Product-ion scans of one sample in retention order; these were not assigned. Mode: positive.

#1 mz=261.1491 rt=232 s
m/z Abundance
98.976 999
140.001 536
141.041 467
99.979 407
141.001 358
159.034 310
201.063 309
160.034 240
96.998 166
219.095 156
157.046 150
201.081 149
201.102 149
200.057 149

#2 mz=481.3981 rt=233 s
m/z Abundance
481.401 999
88.112 479
89.117 329
446.371 120
327.280 108
90.119 75
198.950 63
413.269 36
257.010 36
399.272 36
256.997 29
428.351 28
421.168 28
421.320 28

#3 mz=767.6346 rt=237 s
m/z Abundance
483.353 999
767.638 622
750.611 298
175.132 70
233.176 54
117.091 45
291.216 32
750.373 17
59.052 12

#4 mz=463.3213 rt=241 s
m/z Abundance
463.318 999
445.390 302
428.362 88
342.013 38
404.363 31
446.131 27
430.090 24
166.085 23
203.103 20
165.088 20
151.074 20
446.112 19
416.365 16
281.056 13

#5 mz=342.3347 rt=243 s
m/z Abundance
325.311 999
342.339 461
307.303 133
213.184 99
199.167 82
241.213 72
227.204 69
153.129 59
143.108 57
289.290 53
163.147 52
237.224 48
255.233 48
85.102 43

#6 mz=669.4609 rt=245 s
m/z Abundance
669.464 999
219.174 869
596.370 228
279.091 95
616.189 36
59.062 26
413.280 24
279.152 23
609.264 21
540.302 17
652.375 16
616.163 15
203.144 12
119.088 12

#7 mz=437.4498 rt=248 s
m/z Abundance
392.290 999
149.023 637
150.026 319
88.113 250
437.449 188
167.034 145
280.164 103
391.287 93
279.158 65
377.330 60
168.039 55
262.152 51
350.343 42
261.147 33

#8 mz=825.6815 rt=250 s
m/z Abundance
541.396 999
825.679 791
808.651 373
175.132 82
233.173 62
291.217 42
117.091 38
349.258 32
407.303 14
59.051 10

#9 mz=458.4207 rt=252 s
m/z Abundance
88.113 999
458.420 834
398.296 329
423.364 49
397.296 36
286.171 34
441.318 31
173.041 28
285.166 22
441.387 19
155.032 18
174.045 11
88.076 10

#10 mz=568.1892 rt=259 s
m/z Abundance
371.100 999
568.192 987
355.071 853
519.138 846
281.051 806
237.079 405
503.108 351
266.999 197
415.038 170
223.062 160
341.017 128
297.079 92
207.030 77
326.966 77

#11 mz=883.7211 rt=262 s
m/z Abundance
599.437 999
883.720 909
866.693 355
175.132 70
233.174 59
291.217 42
349.259 35
117.091 32
407.302 21

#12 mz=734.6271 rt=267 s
m/z Abundance
397.293 999
734.628 514
285.167 95
173.042 36
415.311 26
396.290 18
155.031 13
397.413 11
327.079 11

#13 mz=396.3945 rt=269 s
m/z Abundance
59.063 999
396.396 697
338.343 128
351.349 24
321.319 12

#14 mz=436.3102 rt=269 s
m/z Abundance
376.289 999
391.283 594
149.023 519
167.033 88
279.159 86
374.271 80
261.144 36
419.322 34
153.053 27
71.087 26
418.344 24
372.256 23
113.132 23
352.255 18

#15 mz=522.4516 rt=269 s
m/z Abundance
88.113 999
132.137 440
416.278 419
522.457 395
487.384 373
487.362 269
184.077 181
360.323 165
373.104 157
361.327 151
184.109 126
338.337 85
132.114 80
360.314 77

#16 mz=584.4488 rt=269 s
m/z Abundance
177.090 999
497.283 277
371.213 138
360.325 121
133.064 114
247.010 112
437.309 103
371.200 70
441.327 44
104.997 37
524.280 36
567.378 25
462.272 22
567.454 12

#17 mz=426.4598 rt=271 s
m/z Abundance
88.112 999
89.116 251
338.343 109
409.407 78
360.322 42
88.080 29
303.306 27
321.316 22
409.338 16
135.120 14
409.384 14
339.349 13
69.073 12

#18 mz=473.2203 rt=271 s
m/z Abundance
417.158 999
473.221 510
147.019 104
361.095 98
413.266 92
305.032 44
229.002 39
165.030 38
147.116 33
210.992 26
117.008 16
159.020 14
361.190 13

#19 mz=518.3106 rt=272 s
m/z Abundance
518.315 999
360.323 544
458.291 134
473.318 89
180.977 83
417.164 56
100.114 52
417.257 43
361.191 39
417.151 34
474.235 30
459.241 29
184.074 25
181.050 20

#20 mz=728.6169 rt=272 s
m/z Abundance
391.284 999
149.023 324
279.159 117
167.032 102
261.151 47
113.131 21
693.521 17
71.087 11

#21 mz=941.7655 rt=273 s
m/z Abundance
941.760 999
657.476 933
924.734 304
175.131 55
233.174 45
291.216 40
349.257 27
407.300 27
117.091 23
465.341 13
523.385 11

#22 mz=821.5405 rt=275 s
m/z Abundance
786.508 999
350.171 492
568.336 384
219.173 163
804.520 103
201.160 48
730.442 45
512.277 38
201.123 27
603.336 25
384.149 23
430.248 19
603.305 17
200.242 16

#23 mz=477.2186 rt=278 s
m/z Abundance
417.159 999
335.176 531
361.095 357
279.114 270
271.205 183
223.051 164
305.033 138
215.142 98
477.215 63
243.175 46
213.162 40
159.080 29
147.115 26
193.042 23

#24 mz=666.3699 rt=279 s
m/z Abundance
621.309 999
666.366 911
509.183 125
565.246 98
453.121 29
433.152 26
335.174 22
279.114 18
223.051 15
271.205 12

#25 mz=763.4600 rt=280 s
m/z Abundance
143.154 999
703.304 968
143.118 792
616.175 390
621.305 155
643.285 111
184.073 62
721.313 52
143.084 46
722.275 40
142.096 32
142.135 31
84.082 30
719.308 29

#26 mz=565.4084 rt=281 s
m/z Abundance
509.185 999
453.124 288
223.052 236
279.114 166
335.177 106
271.205 73
397.061 61
215.142 46
241.061 33
297.124 25
431.336 21
205.042 19
159.080 16
243.172 16

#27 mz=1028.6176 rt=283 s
m/z Abundance
621.309 999
638.337 404
1028.612 140
565.244 84
509.186 47
391.284 20
335.176 13

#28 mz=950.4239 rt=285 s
m/z Abundance
950.436 999
621.308 788
638.338 318
565.249 78
509.180 41
945.391 29
640.283 26
774.339 24
335.174 23
330.275 22
622.308 21
313.140 19
644.292 18
659.263 15

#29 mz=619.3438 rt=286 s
m/z Abundance
619.345 999
431.132 625
560.183 475
88.112 188
265.108 163

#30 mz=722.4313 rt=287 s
m/z Abundance
722.430 999
102.129 330
621.312 119
100.113 10
509.184 8
565.250 8
623.315 8
60.083 8
101.111 7
720.124 7

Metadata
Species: Rattus norvegicus
Study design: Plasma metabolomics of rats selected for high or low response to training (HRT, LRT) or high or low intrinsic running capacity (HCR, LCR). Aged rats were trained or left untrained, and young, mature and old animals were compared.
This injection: material: plasma; strain: low responder to training (LRT); treatment: untrained control; method: RP LC-QTOF; sex: Female; time: 106 week of age
Data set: Metabolomics Workbench ST000759 - GNPS - Age and exercise effect on metabolomics in rats
MassIVE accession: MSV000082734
